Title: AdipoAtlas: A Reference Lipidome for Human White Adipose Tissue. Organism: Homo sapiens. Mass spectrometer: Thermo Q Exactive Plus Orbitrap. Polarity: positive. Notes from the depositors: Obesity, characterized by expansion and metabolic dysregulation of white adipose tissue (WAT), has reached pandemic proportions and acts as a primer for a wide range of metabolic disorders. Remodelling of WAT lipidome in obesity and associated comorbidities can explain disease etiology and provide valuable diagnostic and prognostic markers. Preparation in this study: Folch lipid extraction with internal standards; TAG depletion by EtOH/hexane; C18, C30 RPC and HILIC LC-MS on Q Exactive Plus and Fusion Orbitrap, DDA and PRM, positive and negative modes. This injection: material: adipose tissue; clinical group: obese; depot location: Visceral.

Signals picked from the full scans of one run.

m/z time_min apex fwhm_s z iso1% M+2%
572.966 6.25 5.4e5 5 - - -
795.791 6.25 5.1e5 3 - - -
189.002 6.25 4.7e5 4 - - -
762.759 6.25 3.6e5 4 - - -
369.949 6.25 3.5e5 8 - - -
268.975 6.25 3.2e5 3 - - -
187.006 6.25 2.8e5 3 - - -
1116.568 6.25 2.3e6 4 1 52 18
834.601 6.25 1.6e6 5 - - -
802.571 6.25 1.3e6 7 1 57 -
815.787 6.25 1.0e6 2 2 65 -
247.004 6.25 8.1e5 11 - - -
610.780 6.25 7.3e5 4 - - -
632.287 6.25 6.8e5 4 - - -
780.589 6.25 6.7e5 6 1 49 -
897.790 6.25 6.4e5 4 - - -
879.303 6.25 6.3e5 4 - - -
1022.602 6.25 5.8e5 4 - - -
1097.578 6.25 4.6e5 3 - - -
822.568 6.25 4.6e5 6 - - -
948.777 6.25 4.2e5 4 - - -
201.991 6.25 3.5e5 6 - - -
825.773 6.25 3.2e5 4 - - -
638.998 6.25 2.9e5 4 - - -
479.246 6.25 2.9e5 6 - - -
280.954 6.26 2.5e6 12 - - -
632.793 6.26 1.2e6 5 - - -
755.797 6.26 6.7e5 5 2 63 -
367.951 6.26 5.5e5 9 - - -
871.060 6.26 4.2e5 4 - - -
866.774 6.26 4.0e5 3 - - -
427.991 6.26 4.0e5 7 - - -
185.115 6.26 3.8e5 9 - - -
838.302 6.26 3.7e5 6 - - -
263.985 6.26 3.2e5 9 - - -
189.970 6.26 3.2e5 6 - - -
796.799 6.27 1.2e6 4 2 68 -
164.920 6.27 6.3e5 10 - - -
754.789 6.27 5.6e5 3 - - -
975.077 6.27 5.6e5 4 2 77 -
281.952 6.27 5.1e5 10 - - -
631.785 6.27 4.6e5 5 - - -
1056.577 6.27 4.4e5 3 2 85 -
869.547 6.27 4.1e5 5 - - -
1036.576 6.27 3.8e5 8 2 82 -
820.583 6.27 3.4e5 4 - - -
363.960 6.27 2.5e5 6 - - -
994.572 6.28 2.2e6 5 - - -
1076.575 6.28 1.3e6 5 1 47 -
809.560 6.28 9.2e5 5 2 110 -
932.564 6.28 5.8e5 3 - - -
1158.579 6.28 5.5e5 5 1 88 -
1015.575 6.28 5.0e5 3 - - -
1098.080 6.28 4.1e5 3 - - -
842.566 6.28 3.8e5 4 - - -
953.064 6.28 3.2e5 2 - - -
1078.591 6.29 2.0e6 5 1 61 -
282.949 6.29 9.9e5 11 - - -
633.295 6.29 8.2e5 6 - - -
933.572 6.29 7.6e5 4 2 116 -
997.088 6.29 6.1e5 3 - - -
996.081 6.29 4.3e5 4 - - -
1078.085 6.29 4.2e5 4 1 78 -
845.587 6.29 4.0e5 7 2 130 -
402.764 6.29 3.9e5 3 - - -
258.962 6.29 3.3e5 7 - - -
498.781 6.29 3.1e5 3 - - -
786.540 6.30 2.4e6 7 1 49 -
1160.594 6.30 1.1e6 6 1 75 37
955.584 6.30 1.0e6 4 2 58 -
840.587 6.30 7.6e5 4 - - -
874.084 6.30 5.7e5 4 - - -
891.563 6.30 5.0e5 3 2 113 -
912.062 6.30 5.0e5 3 1 84 -
955.080 6.30 4.6e5 5 - - -
173.078 6.30 4.4e5 4 - - -
974.574 6.30 4.4e5 5 1 98 -
528.959 6.30 4.0e5 6 - - -
934.576 6.30 3.8e5 5 - - -
825.085 6.30 3.5e5 6 - - -
844.075 6.30 3.5e5 4 - - -
1156.563 6.30 3.3e5 4 - - -
246.923 6.30 2.7e5 7 - - -
859.601 6.31 1.4e6 8 - - -
995.576 6.31 1.3e6 6 - - -
992.556 6.31 1.1e6 5 1 67 -
954.573 6.31 9.7e5 9 - - -
830.060 6.31 7.8e5 4 - - -
914.078 6.31 7.4e5 4 1 64 -
844.581 6.31 6.8e5 5 2 65 -
1074.559 6.31 6.2e5 4 1 57 -
823.576 6.31 5.0e5 7 2 90 -
809.055 6.31 4.7e5 5 - - -
942.615 6.31 4.4e5 5 - - -
872.069 6.31 3.9e5 5 - - -
840.638 6.31 3.8e5 2 - - -
741.478 6.31 3.3e5 11 - - -
157.975 6.32 2.5e6 5 - - -
836.616 6.32 2.4e6 11 1 65 -
832.075 6.32 2.1e6 5 - - -
831.068 6.32 1.9e6 5 - - -
860.614 6.32 1.4e6 7 1 54 18
954.072 6.32 4.4e5 4 - - -
184.073 6.32 2.7e5 3 - - -
850.667 6.32 2.6e5 7 - - -
491.747 6.32 2.5e5 4 - - -
159.970 6.32 9.3e5 6 - - -
198.989 6.32 7.3e5 16 - - -
509.312 6.32 4.1e5 6 - - -
829.052 6.32 3.2e5 3 - - -
285.948 6.32 3.2e5 6 - - -
894.080 6.32 2.7e5 4 - - -
299.183 6.32 2.1e5 6 - - -
241.973 6.32 2.1e5 8 - - -
900.569 6.33 8.8e5 5 1 39 -
846.597 6.33 3.5e5 8 - - -
826.535 6.33 3.3e5 7 - - -
391.157 6.33 2.3e5 4 - - -
940.562 6.33 2.3e5 4 2 78 -
817.558 6.34 2.3e6 5 2 82 -
796.584 6.34 1.9e6 7 - - -
222.005 6.34 1.1e6 14 - - -
480.756 6.34 8.4e5 12 2 53 -
859.568 6.34 7.3e5 4 2 74 -
796.554 6.34 5.9e5 6 2 119 -
424.777 6.34 4.6e5 7 2 45 -
899.559 6.34 3.7e5 4 2 71 -
941.570 6.34 3.6e5 5 2 136 -
844.618 6.34 3.6e5 9 - - -
347.269 6.34 3.2e5 8 - - -
898.553 6.34 2.7e5 5 - - -
618.778 6.34 2.6e5 7 - - -
839.634 6.35 8.9e5 8 - - -
1132.563 6.35 4.8e5 4 1 63 -
901.071 6.35 4.4e5 4 2 79 -
239.977 6.35 3.2e5 11 - - -
982.572 6.35 3.1e5 6 2 139 -
812.059 6.35 2.2e5 5 - - -
369.311 6.35 2.1e5 5 - - -
888.060 6.35 2.1e5 4 - - -
812.077 6.36 7.4e5 7 1 70 -
928.057 6.36 4.0e5 4 - - -
200.946 6.36 2.8e5 11 - - -
825.655 6.36 2.1e5 9 - - -
816.550 6.37 1.4e6 5 2 85 -
874.590 6.37 1.1e6 7 1 44 18
1050.560 6.37 1.1e6 6 1 53 21
873.579 6.37 8.5e5 7 - - -
793.560 6.37 8.5e5 5 2 118 -
845.551 6.37 5.7e5 4 2 120 -
184.073 6.37 5.4e5 3 - - -
824.583 6.37 4.5e5 8 1 69 -
860.572 6.37 3.8e5 5 - - -
980.593 6.37 2.7e5 3 - - -
858.559 6.37 2.3e5 5 - - -
845.621 6.37 2.3e5 11 - - -
458.743 6.37 2.3e5 12 - - -
797.561 6.38 1.1e6 5 2 100 -
820.621 6.38 7.3e5 8 1 63 -
887.054 6.38 5.4e5 4 - - -
812.580 6.38 3.0e5 5 - - -
1195.331 6.38 2.8e5 4 2 85 -
214.095 6.38 2.8e5 5 - - -
818.604 6.38 1.8e6 10 1 53 -
820.074 6.38 1.5e6 8 - - -
773.625 6.38 1.5e6 8 - - -
158.012 6.38 7.8e5 7 - - -
822.637 6.38 7.7e5 8 1 52 -
884.538 6.38 7.7e5 5 1 55 -
804.044 6.38 7.5e5 3 - - -
880.536 6.38 4.6e5 4 1 49 -
786.006 6.38 4.6e5 4 - - -
195.640 6.38 4.1e5 6 - - -
822.528 6.38 2.8e5 3 - - -
918.611 6.38 2.7e5 3 - - -
476.768 6.38 2.5e5 7 - - -
846.633 6.38 2.4e5 9 - - -
844.524 6.38 2.3e5 7 - - -
410.761 6.39 1.3e6 6 2 46 -
813.588 6.39 4.1e5 4 - - -
403.772 6.39 3.0e5 4 - - -
1188.341 6.39 2.6e5 4 2 92 -
285.975 6.39 2.5e5 8 - - -
204.967 6.39 2.1e5 7 - - -
781.592 6.40 2.4e5 9 - - -
184.073 6.41 5.8e5 2 - - -
774.627 6.41 5.1e5 6 - - -
779.576 6.41 5.0e5 6 - - -
474.291 6.41 5.0e5 10 2 45 -
785.505 6.41 4.8e5 12 - - -
790.536 6.41 4.2e5 6 - - -
849.559 6.41 3.4e5 11 - - -
776.555 6.41 2.1e5 3 - - -
425.785 6.41 2.1e5 6 - - -
785.054 6.42 7.9e5 5 2 70 -
1176.340 6.42 2.3e5 5 - - -
807.067 6.43 1.7e6 7 - - -
800.077 6.43 6.9e5 8 2 75 -
902.527 6.43 3.5e5 7 1 54 -
1177.348 6.43 2.7e5 6 2 127 -
176.023 6.43 2.7e5 12 - - -
202.969 6.44 2.4e6 7 1 8 -
756.589 6.44 2.3e6 5 1 49 -
181.028 6.44 2.1e6 25 - - -
846.558 6.44 2.0e6 5 1 55 40
820.581 6.44 1.5e6 6 2 54 -
787.070 6.44 1.1e6 6 2 61 -
850.571 6.44 8.2e5 4 1 53 -
778.571 6.44 8.1e5 6 - - -
776.520 6.44 5.1e5 4 1 38 -
759.608 6.44 5.1e5 5 - - -
300.946 6.44 4.8e5 5 - - -
818.508 6.44 4.7e5 3 - - -
846.540 6.44 4.4e5 3 1 54 -
970.572 6.44 4.3e5 5 - - -
780.589 6.44 4.3e5 6 - - -
928.562 6.44 4.1e5 5 - - -
791.539 6.44 3.8e5 5 - - -
752.557 6.44 2.8e5 8 - - -
786.508 6.44 2.8e5 4 - - -
296.928 6.44 2.5e5 6 - - -
930.577 6.44 2.3e5 8 - - -
1191.362 6.44 2.1e5 7 2 128 -
780.530 6.44 2.5e6 5 1 51 20
888.569 6.44 2.2e6 6 - - -
972.588 6.44 5.1e5 5 - - -
390.764 6.44 5.0e5 4 2 38 -
286.970 6.44 2.9e5 5 - - -
904.543 6.44 2.9e5 6 1 92 -
1158.358 6.44 2.6e5 4 - - -
464.952 6.44 2.0e5 5 - - -
786.062 6.45 9.1e5 4 - - -
762.540 6.45 8.2e5 6 1 44 -
230.248 6.45 4.3e5 6 - - -
775.577 6.45 2.9e5 6 2 131 -
360.958 6.45 2.1e5 7 - - -
906.559 6.46 4.7e5 7 1 54 36
862.533 6.46 2.6e5 6 - - -
828.573 6.46 2.5e5 3 - - -
889.573 6.47 1.0e6 6 - - -
158.012 6.47 8.8e5 8 - - -
252.045 6.47 7.4e5 7 - - -
218.943 6.47 4.1e5 6 - - -
337.285 6.47 2.9e5 8 - - -
817.573 6.47 2.1e5 5 - - -
159.970 6.48 1.8e6 10 - - -
797.084 6.48 1.0e6 7 - - -
411.769 6.48 7.9e5 5 2 56 -
815.559 6.48 3.8e5 5 1 80 -
214.095 6.48 3.3e5 11 - - -
413.783 6.48 2.8e5 2 - - -
789.084 6.48 2.5e5 5 - - -
971.573 6.48 2.3e5 10 - - -
740.557 6.49 2.2e6 13 1 54 -
809.083 6.49 2.0e6 6 1 63 22
808.075 6.49 2.0e6 6 - - -
800.615 6.49 9.7e5 8 1 47 -
892.601 6.49 6.6e5 7 1 56 -
730.574 6.49 5.7e5 8 1 54 -
1179.363 6.49 4.2e5 6 2 92 -
854.699 6.49 2.5e5 9 1 66 -
196.144 6.49 2.2e5 8 - - -
797.589 6.50 1.7e6 7 2 57 -
805.068 6.50 3.4e5 6 2 114 -
973.592 6.50 2.5e5 6 - - -
882.552 6.50 2.1e5 6 - - -
816.647 6.51 6.9e5 9 - - -
196.648 6.51 4.3e5 8 2 24 -
1187.360 6.51 4.2e5 3 2 134 -
1189.879 6.51 3.8e5 4 - - -
214.085 6.51 3.6e5 9 - - -
817.071 6.51 3.4e5 5 - - -
1186.356 6.51 2.8e5 4 - - -
826.573 6.51 1.5e6 7 1 55 17
802.631 6.51 4.8e5 9 - - -
803.558 6.51 4.5e5 6 2 69 -
884.568 6.51 2.9e5 7 - - -
773.561 6.51 2.9e5 8 1 73 -
196.898 6.51 2.1e5 7 - - -
529.681 6.51 2.0e5 12 - - -
793.557 6.52 5.8e5 6 - - -
792.549 6.52 3.0e5 6 - - -
728.558 6.52 2.3e5 8 1 69 -
1177.880 6.52 2.3e5 3 - - -
1166.356 6.52 2.1e5 4 2 122 -
739.544 6.53 5.0e5 8 - - -
496.805 6.53 4.0e5 7 - - -
1190.886 6.53 2.9e5 6 - - -
1186.858 6.53 2.8e5 8 - - -
785.084 6.54 1.1e6 6 - - -
412.777 6.54 9.8e5 9 2 64 -
784.076 6.54 8.5e5 6 - - -
443.420 6.54 3.6e5 6 - - -
864.569 6.55 1.6e6 7 - - -
798.632 6.55 6.6e5 15 1 53 -
1175.361 6.55 5.3e5 4 2 136 -
817.650 6.55 4.7e5 7 - - -
792.060 6.55 4.7e5 5 - - -
182.032 6.55 2.3e5 7 - - -
880.543 6.55 2.1e5 5 - - -
794.566 6.56 2.4e6 6 2 69 -
398.761 6.56 1.3e6 8 2 49 -
758.604 6.56 1.3e6 3 - - -
862.553 6.56 1.3e6 6 - - -
738.540 6.56 1.0e6 8 - - -
792.568 6.56 7.5e5 6 2 63 -
826.667 6.56 4.0e5 7 - - -
808.020 6.56 3.4e5 10 - - -
1173.348 6.56 3.4e5 5 2 103 -
828.683 6.56 3.0e5 9 - - -
754.574 6.56 2.4e5 12 - - -
201.997 6.56 2.1e5 13 - - -
786.091 6.57 5.2e5 6 - - -
856.537 6.57 3.9e5 10 - - -
781.051 6.57 9.6e5 4 - - -
400.271 6.57 7.4e5 7 2 41 -
778.073 6.57 4.0e5 6 - - -
544.357 6.57 3.6e5 8 3 117 -
763.993 6.57 3.1e5 21 - - -
196.170 6.57 3.0e5 4 - - -
1159.837 6.57 2.5e5 6 2 136 -
1151.861 6.57 2.4e5 4 - - -
791.052 6.57 2.1e5 7 - - -
770.568 6.58 2.4e6 8 2 68 -
778.534 6.58 1.9e6 7 1 58 -
190.144 6.58 9.3e5 8 - - -
865.572 6.58 8.8e5 6 - - -
778.551 6.58 8.4e5 5 - - -
189.640 6.58 8.0e5 8 - - -
779.556 6.58 7.9e5 5 2 75 -
1162.855 6.58 7.6e5 5 1 59 -
863.557 6.58 6.0e5 7 - - -
800.652 6.58 4.7e5 6 - - -
189.891 6.58 4.4e5 7 - - -
807.518 6.58 4.2e5 9 - - -
789.543 6.58 3.7e5 4 2 70 -
794.509 6.58 3.6e5 7 - - -
787.535 6.58 3.5e5 5 - - -
801.546 6.58 3.3e5 7 - - -
782.060 6.59 2.4e6 5 1 63 -
770.061 6.59 8.6e5 7 - - -
788.538 6.59 2.9e5 4 - - -
816.622 6.59 2.5e5 5 - - -
779.079 6.60 6.1e5 6 2 110 -
777.542 6.60 4.5e5 8 2 107 -
1149.849 6.60 4.2e5 7 2 119 -
1158.868 6.60 4.0e5 5 1 80 -
1157.832 6.60 3.2e5 4 - - -
176.983 6.60 2.4e5 7 - - -
599.492 6.60 2.2e5 7 - - -
758.533 6.61 2.4e6 7 1 38 38
760.547 6.61 2.3e6 5 1 35 -
399.769 6.61 1.4e6 9 1 22 -
772.076 6.61 1.4e6 6 1 26 -
758.540 6.61 1.1e6 7 - - -
758.523 6.61 8.1e5 7 - - -
779.051 6.61 7.8e5 6 1 76 -
1162.352 6.61 5.7e5 7 1 73 -
214.084 6.61 4.5e5 4 - - -
858.552 6.61 4.3e5 6 - - -
190.394 6.61 3.9e5 7 - - -
758.630 6.61 3.8e5 5 - - -
761.265 6.61 2.3e5 6 - - -
784.570 6.62 2.0e6 4 - - -
768.088 6.62 7.7e5 4 1 56 -
704.558 6.62 6.9e5 7 1 38 -
188.401 6.62 2.7e5 6 - - -
478.329 6.62 2.7e5 8 - - -
774.637 6.63 2.2e6 6 - - -
760.620 6.63 1.6e6 7 - - -
759.608 6.63 8.4e5 8 - - -
1148.337 6.63 4.3e5 4 1 99 -
778.573 6.63 4.2e5 7 - - -
776.072 6.63 4.1e5 4 - - -
775.063 6.63 3.5e5 3 - - -
829.531 6.63 3.2e5 38 - - -
857.597 6.63 3.1e5 10 - - -
776.645 6.63 2.9e5 9 - - -
1157.860 6.63 2.6e5 4 - - -
749.613 6.63 2.4e5 3 - - -
489.314 6.63 6.3e5 6 2 69 -
396.283 6.63 5.6e5 6 2 45 -
766.535 6.63 5.5e5 6 - - -
1150.857 6.63 5.5e5 7 - - -
767.080 6.63 5.3e5 6 - - -
751.601 6.63 2.7e5 5 - - -
452.277 6.63 2.7e5 7 - - -
754.073 6.63 2.4e5 3 2 133 -
851.580 6.63 2.2e5 4 - - -
768.551 6.64 1.6e6 8 2 46 -
563.069 6.64 2.7e5 6 - - -
1138.353 6.64 2.5e5 4 - - -
790.541 6.64 2.3e5 5 - - -
184.073 6.65 2.4e6 12 - - -
769.556 6.65 1.2e6 8 - - -
752.519 6.65 1.1e6 5 1 48 -
758.062 6.65 1.1e6 4 1 72 -
770.508 6.65 1.1e6 6 1 46 -
775.640 6.65 9.0e5 6 - - -
385.753 6.65 7.5e5 5 - - -
